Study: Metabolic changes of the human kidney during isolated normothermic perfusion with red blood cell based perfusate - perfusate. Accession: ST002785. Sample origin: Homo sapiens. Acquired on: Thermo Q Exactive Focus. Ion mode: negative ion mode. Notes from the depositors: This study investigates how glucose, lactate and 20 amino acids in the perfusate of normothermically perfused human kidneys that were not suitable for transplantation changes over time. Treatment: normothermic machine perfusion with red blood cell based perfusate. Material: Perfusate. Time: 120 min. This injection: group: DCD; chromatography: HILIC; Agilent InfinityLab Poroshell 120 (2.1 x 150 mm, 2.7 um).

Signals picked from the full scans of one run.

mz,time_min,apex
149.109,12.33,3.6e4
229.001,12.33,3.1e4
207.014,12.33,6.2e4
186.077,12.33,5.5e4
290.861,12.33,4.4e4
212.829,12.33,3.5e4
168.050,12.34,7.7e4
624.777,12.34,6.6e4
140.971,12.34,1.1e5
209.030,12.34,7.1e4
217.853,12.34,5.0e4
228.004,12.34,4.4e4
605.956,12.34,3.8e4
74.033,12.34,3.8e4
113.024,12.34,3.6e4
216.854,12.35,1.9e5
202.035,12.35,4.9e4
330.882,12.35,1.3e5
111.009,12.35,1.1e5
117.019,12.35,1.0e5
236.918,12.35,8.3e4
220.887,12.35,5.2e4
119.069,12.35,5.2e4
762.782,12.35,4.1e4
234.379,12.35,3.3e4
586.822,12.36,2.4e5
392.892,12.36,2.2e5
332.871,12.36,2.1e5
205.035,12.36,1.5e5
295.919,12.36,1.4e5
289.075,12.36,1.4e5
334.850,12.36,5.2e4
344.319,12.36,4.5e4
177.964,12.36,4.1e4
158.127,12.36,4.0e4
521.980,12.36,4.0e4
149.009,12.37,9.6e4
414.874,12.37,8.5e4
287.397,12.37,7.2e4
646.758,12.37,5.7e4
450.812,12.37,5.3e4
150.002,12.37,3.4e4
133.014,12.37,2.2e5
530.817,12.37,9.9e4
190.035,12.37,9.3e4
145.051,12.37,4.3e4
234.894,12.38,2.6e5
177.040,12.38,1.7e5
315.041,12.38,1.6e5
296.895,12.38,1.3e5
252.905,12.38,1.2e5
157.050,12.38,1.2e5
163.024,12.38,1.2e5
608.803,12.38,1.2e5
280.900,12.38,8.8e4
78.956,12.38,6.5e4
582.001,12.38,5.9e4
668.740,12.38,5.6e4
360.932,12.38,4.4e4
338.950,12.38,3.8e4
162.041,12.38,1.4e5
240.973,12.38,1.1e5
189.077,12.38,9.5e4
247.990,12.38,7.9e4
143.071,12.38,6.4e4
144.029,12.38,4.0e4
162.894,12.38,3.4e4
290.107,12.38,3.1e4
318.922,12.38,3.1e4
248.973,12.38,3.0e4
158.046,12.39,6.5e4
296.921,12.39,4.5e4
186.077,12.39,8.6e4
178.934,12.39,6.1e4
132.030,12.39,6.0e4
245.015,12.39,4.6e4
147.049,12.39,4.0e4
343.820,12.39,3.5e4
220.944,12.40,2.6e5
336.970,12.40,9.9e4
280.984,12.40,5.1e4
116.035,12.40,5.0e4
296.913,12.40,2.5e5
412.856,12.40,1.1e5
630.785,12.40,9.6e4
180.952,12.40,8.2e4
376.963,12.40,5.2e4
214.939,12.40,4.9e4
293.926,12.40,4.2e4
204.913,12.41,1.0e5
322.000,12.41,9.4e4
400.880,12.41,8.7e4
496.877,12.41,5.6e4
98.967,12.41,5.4e4
392.042,12.41,4.7e4
526.079,12.41,4.4e4
314.889,12.41,4.3e4
528.827,12.41,3.7e4
113.993,12.41,3.4e4
274.887,12.41,2.5e5
570.848,12.41,2.4e5
378.898,12.41,1.4e5
466.013,12.41,1.2e5
466.058,12.41,8.5e4
596.845,12.41,7.9e4
198.981,12.41,5.1e4
318.876,12.42,1.6e5
197.012,12.42,1.1e5
454.822,12.42,6.6e4
404.003,12.42,6.0e4
434.839,12.42,5.5e4
659.986,12.42,5.2e4
418.974,12.42,3.9e4
312.879,12.42,3.7e4
486.021,12.42,3.5e4
652.766,12.42,1.3e5
474.895,12.42,6.2e4
119.001,12.42,4.7e4
374.906,12.43,1.4e5
420.882,12.43,1.1e5
356.889,12.43,9.9e4
536.825,12.43,9.6e4
232.915,12.43,7.1e4
380.877,12.43,5.1e4
156.012,12.43,5.1e4
422.861,12.43,4.9e4
344.958,12.44,2.8e5
264.953,12.44,5.0e4
618.827,12.44,4.6e4
460.919,12.44,4.2e4
111.000,12.44,4.2e4
245.015,12.44,3.4e4
614.812,12.44,2.2e5
592.830,12.44,2.0e5
274.916,12.44,1.9e5
302.947,12.44,1.3e5
384.950,12.44,7.8e4
435.845,12.44,6.0e4
603.982,12.44,4.3e4
265.147,12.44,3.8e4
346.938,12.44,3.3e4
258.964,12.45,1.7e5
134.973,12.45,9.3e4
143.999,12.45,7.7e4
340.858,12.45,5.6e4
317.976,12.45,4.5e4
98.980,12.45,3.1e4
250.145,12.45,6.7e4
193.911,12.45,6.7e4
287.077,12.45,6.6e4
681.968,12.45,6.3e4
414.087,12.45,5.0e4
173.071,12.45,4.8e4
74.033,12.45,3.8e4
105.019,12.46,1.4e5
485.003,12.46,1.1e5
286.916,12.46,9.6e4
162.978,12.46,6.1e4
254.371,12.46,5.6e4
464.038,12.46,4.9e4
244.905,12.46,3.5e4
424.853,12.46,1.2e5
540.924,12.46,1.2e5
82.003,12.46,1.2e5
115.076,12.46,8.3e4
254.897,12.46,6.4e4
205.974,12.46,6.4e4
280.968,12.46,4.8e4
76.979,12.47,7.9e4
452.064,12.47,6.2e4
336.890,12.47,5.7e4
260.975,12.47,1.6e5
141.053,12.47,1.2e5
466.953,12.47,6.1e4
194.410,12.47,4.6e4
361.992,12.47,4.2e4
282.957,12.48,1.4e5
396.888,12.48,1.2e5
119.070,12.48,5.4e4
253.217,12.48,5.3e4
368.920,12.48,4.7e4
347.903,12.48,6.8e4
199.170,12.48,6.6e4
480.904,12.49,1.8e5
426.961,12.49,1.3e5
562.906,12.49,1.2e5
439.107,12.49,8.8e4
452.080,12.49,7.4e4
347.019,12.49,6.8e4
177.983,12.49,5.3e4
502.885,12.49,5.0e4
100.010,12.49,2.0e5
306.902,12.49,1.6e5
140.980,12.49,1.5e5
138.019,12.49,7.3e4
624.834,12.49,7.1e4
428.870,12.49,4.5e4
298.905,12.50,5.9e4
118.969,12.50,5.1e4
287.397,12.50,5.0e4
